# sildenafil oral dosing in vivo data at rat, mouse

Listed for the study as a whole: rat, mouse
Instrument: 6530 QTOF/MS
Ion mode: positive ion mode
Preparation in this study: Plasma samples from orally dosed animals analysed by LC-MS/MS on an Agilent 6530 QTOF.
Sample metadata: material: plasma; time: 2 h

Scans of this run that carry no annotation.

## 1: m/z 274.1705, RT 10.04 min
strong (>30%): 101.0191 101.0646 105.0651 107.0838 109.1017 114.0724 119.0824 130.9408 133.0604 134.8854 148.9071 169.0626 172.9507 174.9508
medium (5-30%): 100.9455 105.0298 108.9791 114.9835 140.9538 151.1066 155.0237 162.1000

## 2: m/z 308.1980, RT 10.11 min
strong (>30%): 109.0661 109.9794 123.0726 131.9271 139.0906 146.9997 196.1351
medium (5-30%): 103.0542 106.9779 113.9750 118.9441 130.9177 130.9401 133.1077 136.9296 160.1030 163.1071 172.8581 197.1354 226.9964 235.1483 248.1396

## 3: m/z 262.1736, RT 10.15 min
strong (>30%): 101.0668 105.0756 106.0661 109.0659 110.0959 123.0954 136.9243 172.0366 182.8989 188.0928 212.1028
medium (5-30%): 108.0472 110.0580 112.0971 112.9474 120.9407 122.9421 127.0585 133.1063 137.9458 160.8212 170.0671

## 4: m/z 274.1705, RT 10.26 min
strong (>30%): 100.9237 105.0669 107.0848 111.0406 131.0656 140.9547 144.9109 144.9521 146.9536 148.9040 154.9774 172.9581 177.1215
medium (5-30%): 100.9490 105.0861 114.9885 122.9731 124.0707 137.0635 152.8954 174.9590 175.1118

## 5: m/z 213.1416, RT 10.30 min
strong (>30%): 103.0558 105.0714 108.0823 115.0531 120.9587 122.9622 124.0863 131.9306 147.9784
medium (5-30%): 100.9386 109.0664 109.9737 114.9653 122.9293 124.0534 124.1192 130.0617 132.9240 144.0724 148.0739 150.9336 190.8801

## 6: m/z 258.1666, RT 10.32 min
strong (>30%): 105.0657 107.0759 108.9838 109.0677 113.9714 114.9800 118.9225 119.0836 120.9523 121.0968 123.0695 136.0780 137.9708 140.9571 144.0761 146.9620 154.0353 170.0761 173.9667 174.0838 174.9498 184.1124

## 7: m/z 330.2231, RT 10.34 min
strong (>30%): 100.9697 109.0636 109.1000 110.0960 112.8953 112.9632 114.0639 119.0857 120.0497 129.8304 135.0765 135.0981 147.0898 151.0751 152.8989 154.0783 157.0942 159.0852 169.0652 173.1122 189.9541 217.1358

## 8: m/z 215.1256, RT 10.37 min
strong (>30%): 103.0462 106.0608 107.0825 108.9076 115.9381 116.0426 116.9897 120.9650 122.9352 123.0852 124.8893 144.0628 155.0563 158.0956 205.9860
medium (5-30%): 105.0346 111.0356 120.9435 140.9538 143.0643 146.0913 182.9050

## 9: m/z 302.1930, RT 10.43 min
strong (>30%): 100.9344 105.0674 107.0449 107.0867 108.0854 109.0645 121.0620 123.0813 140.9489 156.9299 162.9808 180.0864 184.1051 204.0947 225.0570
medium (5-30%): 105.0089 111.0404 128.8680 128.9374 133.0927 151.0856 167.0590

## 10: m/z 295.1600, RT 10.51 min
strong (>30%): 100.9653 106.0747 107.0835 113.9576 118.9262 121.0583 123.0749 135.0808 146.0172 150.9130 177.1147 180.8707 180.9902 201.8824 286.7847
medium (5-30%): 108.9968 130.0722 161.9751 180.9159 182.9044 189.8733 195.0732

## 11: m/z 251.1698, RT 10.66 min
strong (>30%): 105.0691 106.0749 107.0469 109.0637 111.0582 116.9924 119.0927 121.0623 134.8919
medium (5-30%): 100.9932 107.0742 117.0331 122.9907 123.0750 125.0865 126.9493 127.0298 131.0839 135.0031 148.0807 150.0939 152.9019

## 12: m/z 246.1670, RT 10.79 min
strong (>30%): 100.9283 102.0900 105.0711 107.0882 118.9378 119.0863 123.0537 129.0105 131.0794 155.0721 191.0577
medium (5-30%): 100.9598 107.0497 123.1127 130.0747 132.0418 133.0719 161.1125 164.0434 166.0677 232.8124 234.0925

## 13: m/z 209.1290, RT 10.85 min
strong (>30%): 100.0151 105.0300 105.0670 106.0440 108.0781 120.8570 120.9750 121.0789 125.0974 141.0429
medium (5-30%): 103.0039 103.0575 107.0817 129.0829 130.0749 133.0630 134.8906 139.0495 140.0424 153.0990 154.0691 184.1109

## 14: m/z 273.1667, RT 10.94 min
strong (>30%): 105.0718 107.0844 113.0629 116.9205 120.9527 121.0633 121.0991 123.0794 123.1200 144.9124 144.9537 153.0626 172.9518
medium (5-30%): 106.0686 109.0629 109.1047 111.0442 126.9482 151.8643 157.0090 173.0232 181.0824

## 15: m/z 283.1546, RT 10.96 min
strong (>30%): 105.0353 107.0511 109.0629 112.9748 117.0609 119.0852 120.9673 123.0765 129.0665 135.0034 137.0564 143.0749 147.0788 149.0475 150.9844 152.0791 155.0862 161.0995 164.0498 178.0602 192.0120 197.0679

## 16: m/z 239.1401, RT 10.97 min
strong (>30%): 107.0717 110.0944 116.9900 123.0771 167.0644
medium (5-30%): 105.0712 105.9558 107.0982 111.0764 114.9859 116.0651 119.0862 120.0827 121.0887 126.1355 128.0618 133.0961 136.0813 139.0566 140.0786 143.0839 223.1196

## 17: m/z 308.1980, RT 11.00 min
strong (>30%): 196.1323
medium (5-30%): 101.0580 107.0642 109.0872 121.0912 130.9740 133.0276 134.8882 136.9294 137.9228 143.0932 147.8906 158.9060 171.0725 172.9286 177.0806 191.1268 197.1279 198.9302 202.9054 225.9724 273.1755

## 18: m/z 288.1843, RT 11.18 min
strong (>30%): 100.9380 101.9475 102.0117 105.0630 107.0842 114.9453 119.0770 121.0982 129.0070 136.9212 137.0635 138.0591 140.0372 140.0737 141.0666 152.8994 160.0866 171.0596 179.0573 195.0826 202.0468 216.0387

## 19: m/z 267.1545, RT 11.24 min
strong (>30%): 100.9340 105.0680 107.0676 116.9912 117.0680 119.0834 121.1040 126.9195 127.0689 128.1231 133.1031 134.0649 138.9714 163.1337
medium (5-30%): 108.9958 113.9368 115.0529 118.9266 119.1123 119.9478 131.0783 134.0952

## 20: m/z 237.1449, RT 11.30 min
strong (>30%): 103.0495 105.0297 105.0685 106.9520 123.0781 130.0777 155.0469 164.0515 192.0639
medium (5-30%): 102.9995 104.9854 105.0997 119.9170 121.0610 121.0825 122.0512 125.0362 129.0774 135.0763 139.0556 140.8900 176.0425

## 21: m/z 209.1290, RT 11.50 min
strong (>30%): 103.0582 103.9576 104.9590 105.0672 106.0686 107.0624 115.0655 117.0669 119.0767 121.0885 121.1209 122.0771 126.0612 128.1455 128.9432 133.0709 134.9021 135.0435 135.0839 140.0562 167.0655 196.1055

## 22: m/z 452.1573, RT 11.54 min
strong (>30%): 121.0660 149.0609
medium (5-30%): 107.0447 113.0194 114.0929 122.0642 137.0562 148.0502 149.1603 150.0648 151.0561 165.0490 191.0762 191.1167 213.0944 328.3250 346.8416
weak (<5%): 109.0616 138.0554 180.8916 226.1452 394.0728

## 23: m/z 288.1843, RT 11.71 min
strong (>30%): 107.0837 109.1033 111.0466 111.0782 121.0869 147.0721
medium (5-30%): 101.9492 102.0587 109.0586 118.9347 119.0512 123.1114 123.1301 131.0438 147.1176 152.9084 154.9687 163.0492 169.0781 200.1067 235.0527 241.0962

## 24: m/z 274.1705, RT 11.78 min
strong (>30%): 109.0618 111.0790 123.0772 133.0592 144.9147 144.9577 172.9564
medium (5-30%): 113.9660 115.0285 119.0807 124.0774 125.9587 131.0827 131.1569 133.0784 137.0555 138.9736 148.9109 173.9478 174.9581 178.0480 222.0679

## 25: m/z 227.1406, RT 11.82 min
strong (>30%): 100.9293 100.9559 105.0705 107.0790 119.0830 123.0822
medium (5-30%): 107.0511 109.0644 109.1042 110.9557 112.0731 115.0568 116.9935 118.9166 120.9707 134.8933 135.0786 139.0699 141.9606 148.0823 148.1193 193.0957

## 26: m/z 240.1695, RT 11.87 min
strong (>30%): 100.9333 110.0958 128.0610 141.0651
medium (5-30%): 101.0516 105.0639 106.0689 107.0819 109.1025 109.9778 112.9636 114.9579 121.0817 122.0640 125.0679 125.8714 130.9154 132.0921 154.0575 156.0763 184.8191 195.1555

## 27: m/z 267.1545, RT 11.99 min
strong (>30%): 105.0739 107.0864 109.0624 109.0961 116.9916 118.9184
medium (5-30%): 100.0295 100.9954 102.9336 117.0675 119.0879 128.9375 129.0674 137.0604 146.0193 146.0623 146.9211 152.8989 157.1015 179.0616 180.8623 189.1262

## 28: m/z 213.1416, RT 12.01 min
strong (>30%): 100.9316 105.0736 109.0634 118.9134 123.0794 131.0637 131.9266
medium (5-30%): 104.9795 109.0252 109.1047 109.9224 120.9556 120.9984 122.0677 128.0113 132.0802 140.9462 142.0821 145.0894 146.8904 184.0775 186.0790

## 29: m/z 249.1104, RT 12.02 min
strong (>30%): 101.0395 101.0614 104.1045 105.0707 109.0627 114.9866 115.0482 116.9985 121.0883 128.0633 129.0710 130.9207 145.0804
medium (5-30%): 107.0845 109.9174 115.9605 116.0644 120.0534 123.0695 136.0671 160.1149 175.0702

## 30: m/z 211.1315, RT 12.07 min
strong (>30%): 101.0296 102.9956 104.9505 105.0291 107.0859 109.0630 114.0324 116.0621 120.9480 128.0601 131.9266 132.9588 134.0985 134.8906 139.0517 140.9475 142.0705 145.0776 156.0704 163.0371 163.0578 199.0922

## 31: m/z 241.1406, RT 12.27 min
strong (>30%): 121.0641
medium (5-30%): 105.0682 107.0460 110.0939 120.9489 121.1383 122.0690 123.0735
weak (<5%): 100.9317 106.0742 107.0840 111.9554 115.9731 116.0633 117.0666 119.0814 121.1619 135.0811 138.0848 152.9034 163.0736

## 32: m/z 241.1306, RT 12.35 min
strong (>30%): 121.0644
medium (5-30%): 107.0803 110.0968 122.0697 123.0778 131.0838 135.0795
weak (<5%): 100.9338 109.0813 113.9627 114.9818 117.0732 121.1565 156.1122

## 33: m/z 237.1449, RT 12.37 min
strong (>30%): 121.0638
medium (5-30%): 103.0569 105.0091 105.0721 106.0265 109.0673 111.0780 115.0436 117.0677 118.9173 119.0146 123.0777 128.8902 132.0918 133.0617 135.0759 138.0503 142.0833 147.0780 159.0044 166.0687 177.1118

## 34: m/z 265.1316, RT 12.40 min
strong (>30%): 100.9259 103.0564 104.9932 105.0655 107.9005 109.0614 118.9212 118.9735 123.0509 123.0755 130.0219 131.0887 133.0630 143.0825 144.9098 151.0554 157.0679 158.0887 161.0960 190.1545 193.0717 261.0099

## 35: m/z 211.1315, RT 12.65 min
strong (>30%): 105.0704 109.0939 123.0886 133.0606 136.9321 167.0284
medium (5-30%): 103.0536 105.0290 107.0751 111.0753 116.8399 121.0287 121.0868 128.0379 129.0534 131.0869 142.0633 151.9185 152.0533 153.0543 159.0847 167.0594

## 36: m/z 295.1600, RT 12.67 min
strong (>30%): 104.9967 118.9148 136.9301 137.0978 182.0519
medium (5-30%): 105.0727 108.0840 111.9589 119.0816 125.0946 131.0940 136.9694 139.9697 163.1051 178.1184 183.0300 184.8880 195.0132 200.9082 206.0469 206.1181 224.0843

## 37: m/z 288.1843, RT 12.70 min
strong (>30%): 105.0688 109.0620 111.0819 112.9865 114.9877 119.0797 121.0635 121.0977 123.0796 128.8703 135.0688 138.9365 140.9472 142.0669 142.9745 151.0685 190.8962
medium (5-30%): 111.1094 133.0956 137.0916 143.0667 177.9024

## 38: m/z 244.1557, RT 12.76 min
strong (>30%): 105.0678 105.0978 107.0876 109.0643 117.0688 119.0845 120.9508 121.0959 123.0819 129.0694 135.0755
medium (5-30%): 100.9683 102.9396 106.0343 110.9700 112.9661 121.0609 140.9520 159.9895 168.0815 199.1030 218.0940

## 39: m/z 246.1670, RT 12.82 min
strong (>30%): 105.0651 107.0835 109.0637 123.0745
medium (5-30%): 100.9302 100.9522 102.9935 106.0666 107.0145 108.0866 112.9710 113.0060 118.9077 119.0835 125.0910 128.0592 133.0850 136.1113 140.9555 176.0535 186.1943 218.0877

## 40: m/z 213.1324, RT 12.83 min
strong (>30%): 103.0527 104.9800 117.0652 118.9167 122.0402 122.0767 131.9283 131.9582 139.0048 140.0546 142.0242 144.0886 153.0595 158.0896 213.1329
medium (5-30%): 102.0311 105.0719 108.0836 112.0736 136.0403 146.8852 170.8755

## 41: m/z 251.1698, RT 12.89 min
strong (>30%): 105.0705 106.0761 107.0752 108.0874 111.0778 116.9904 117.0694
medium (5-30%): 102.0315 102.9751 103.9587 108.9092 109.0661 123.0753 128.0557 129.0685 133.0980 134.8983 136.0516 145.0600 146.0197 174.1295 189.0444

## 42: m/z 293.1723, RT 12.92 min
strong (>30%): 103.0569 109.0276 113.9679 116.9771 118.9420 121.0624 123.0527 123.0829 131.9230 136.9365 153.0626 176.0447 179.0281 253.1707
medium (5-30%): 109.0582 111.0051 122.1029 128.9980 132.8769 144.9206 195.0687 276.1612

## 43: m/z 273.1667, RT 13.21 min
strong (>30%): 105.0672 111.0792 112.0466 123.0814 128.9837 130.1564 133.0988 137.0522 144.9612 147.1221 155.0812 158.0936 172.9517
medium (5-30%): 100.9309 119.0737 136.9256 136.9642 138.9641 140.9529 141.0740 142.0714 229.8317

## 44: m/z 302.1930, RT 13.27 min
strong (>30%): 100.0834 106.0573 109.0635 109.1007 111.0372 112.9871 113.0530 114.0549 116.8666 117.0377 121.0741 122.0680 123.0871 127.0056 127.9465 133.0873 139.0736 141.0480 152.8971 161.0992 163.1281 178.0907

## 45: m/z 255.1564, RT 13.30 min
strong (>30%): 103.0536 104.9598 105.0677 107.0461 107.0892 108.9796 109.0985 111.0781 112.9955 113.9556 115.0687 119.0899 121.0172 121.0985 123.0789 127.9453 131.0826 137.0945 161.9814 168.8498 171.9719 172.9575

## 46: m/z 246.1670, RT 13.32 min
strong (>30%): 100.9290 105.0695 107.0846 109.0613 116.0525 123.0811 128.1074 145.0982
medium (5-30%): 106.0637 108.0868 109.0842 109.9645 112.9914 115.9567 123.1104 130.0706 131.0226 134.8898 142.9343 144.0703 155.0507 218.0981

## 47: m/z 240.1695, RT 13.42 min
strong (>30%): 100.9283 105.0732 107.0494 110.0975 111.0404 114.9723 119.0103 119.0793 120.9574 123.0799 130.9030 135.0758 155.1236
medium (5-30%): 101.9640 107.0715 110.9939 111.0709 112.0462 116.9945 121.0674 183.1015 193.0789

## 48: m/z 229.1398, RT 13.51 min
strong (>30%): 100.9309 105.0687 108.9806 109.0606 109.0933 119.0832 120.0927 121.0661 121.1044 133.0981 137.9585 146.9436
medium (5-30%): 106.0732 110.9484 112.9896 116.9710 118.0857 120.9576 122.9428 126.9283 134.8867 137.0970

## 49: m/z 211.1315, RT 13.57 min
strong (>30%): 105.0683 109.0654 120.9484 122.0513 123.0631 130.0600 131.0599 131.9232 132.0851 152.0610 157.0820 166.9087 178.9198
medium (5-30%): 115.0517 120.9706 121.0695 125.0605 129.0640 132.1280 135.8666 138.9609 156.0800

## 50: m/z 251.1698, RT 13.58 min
strong (>30%): 101.9724 103.0572 105.0714 107.0794 109.0695 112.9717 116.0605 117.9921 118.9218 119.0833 122.0340 123.0775 133.1004 134.8935 135.0832 143.0908 153.0950 157.9541 172.9555
medium (5-30%): 136.9679 159.0808 170.0991

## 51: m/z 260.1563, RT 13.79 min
strong (>30%): 105.0701
medium (5-30%): 101.9473 106.0817 109.0665 109.1027 111.0407 114.9817 122.9409 123.0853 132.0846 144.0803 146.0141 146.9492 149.0703 161.0954 167.0648 172.1043 174.9469 188.0684 188.1370 204.0969 211.0918

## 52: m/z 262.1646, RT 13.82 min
strong (>30%): 103.0534 104.9940 105.0644 107.0887 109.0661 110.0722 111.0415 112.0434 113.9709 116.9846 117.0666 119.0908 121.1025 122.1025 123.0770 124.9937 130.0622 136.9229 137.0925 144.0758 156.0943 238.0691

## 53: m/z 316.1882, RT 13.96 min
strong (>30%): 101.0614 108.9940 109.0639 109.1008 111.0391 111.0826 114.9206 121.0995 123.0767 130.0686 131.9802 169.9060 172.8638 176.1152 185.7991 203.1451 213.0038
medium (5-30%): 107.0793 111.8860 156.8842 166.0898 170.0545

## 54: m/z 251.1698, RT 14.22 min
strong (>30%): 100.9311 102.9785 104.1054 105.0689 105.1105 107.0532 107.0874 107.9035 111.0509 111.0780 116.9957 119.0865 120.0835 121.0998 129.0713 133.0620 134.0706 139.0592 148.9000 157.1029 177.9617 193.0831

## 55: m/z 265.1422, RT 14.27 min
strong (>30%): 103.0528 105.0668 107.0797 109.1063 115.0515 116.9913 119.0897 121.1024 122.9793 131.0835 133.0997 145.0639 155.0636 165.1254 193.0530 199.0001
medium (5-30%): 107.0404 118.9158 120.9860 124.0693 129.0616 145.0167

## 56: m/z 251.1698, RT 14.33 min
strong (>30%): 103.0523 104.9547 105.0744 107.0447 109.0613 109.0976 117.0668 117.0841 118.0735 119.0871 121.0612 123.1079 131.0851 132.0554
medium (5-30%): 101.0645 116.9897 118.9148 123.0838 134.0569 140.0477 148.9080 154.8990

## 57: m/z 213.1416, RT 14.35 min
strong (>30%): 105.0677 106.0742 109.0668 120.9531 128.0576 137.0902 138.9124 138.9598 140.0569 145.0271 152.0607
medium (5-30%): 100.9370 108.9543 118.9169 128.0914 144.0489 144.0827 156.0793 160.0715 171.0699 171.0932 187.0491

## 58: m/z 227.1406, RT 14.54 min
strong (>30%): 100.9306 100.9544 105.0684 106.0630 107.0839 109.0684 109.0902 116.9903 119.0924 123.0785 124.1141 129.0685 134.8897 135.0834
medium (5-30%): 101.0408 108.0550 118.9225 119.9666 122.0692 130.0784 140.8948 171.0129

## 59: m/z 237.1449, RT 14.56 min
strong (>30%): 101.9979 102.0290 105.0729 108.0409 109.0907 110.0549 110.9496 111.9900 116.9917 117.0671 120.0833 121.0990 123.0839 125.0983 129.0555 130.0244 130.0631 136.0879 141.9073 164.0469 193.0634 196.0926

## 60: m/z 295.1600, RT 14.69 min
strong (>30%): 107.0901 109.0628 109.0937 111.0412 112.0330 121.0934 121.1162 123.0883 133.8690 134.9802 137.0924 148.8982 149.0147 152.0948 179.0585 180.0597
medium (5-30%): 119.0828 144.0957 153.8971 171.9359 174.9970 241.1044

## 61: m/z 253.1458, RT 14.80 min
strong (>30%): 100.9279 105.0684 107.0844 108.0798 109.0624 111.0449 111.0794 114.9728 116.0515 116.9879 119.0838 122.1011 123.0828 125.0122 139.0737 142.0272 146.0134 149.1170 151.0797 167.0691 184.0740 211.0829

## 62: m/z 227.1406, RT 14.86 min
strong (>30%): 100.9307 100.9522 105.0693 109.0588 123.0791 153.0579
medium (5-30%): 101.9623 105.0005 105.0920 114.9575 117.0668 119.0508 119.0705 120.0889 120.9695 121.1087 121.9691 132.0662 133.8937 138.9328 140.1011 152.8970

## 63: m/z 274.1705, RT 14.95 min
strong (>30%): 105.0629 106.9215 107.0827 108.0542 109.1019 110.0630 111.0775 119.0870 121.1103 123.0806 127.0018 132.0774 144.9165 144.9564 148.1225 152.1123 152.9077 172.9594
medium (5-30%): 108.9791 116.0575 147.1065 148.9146
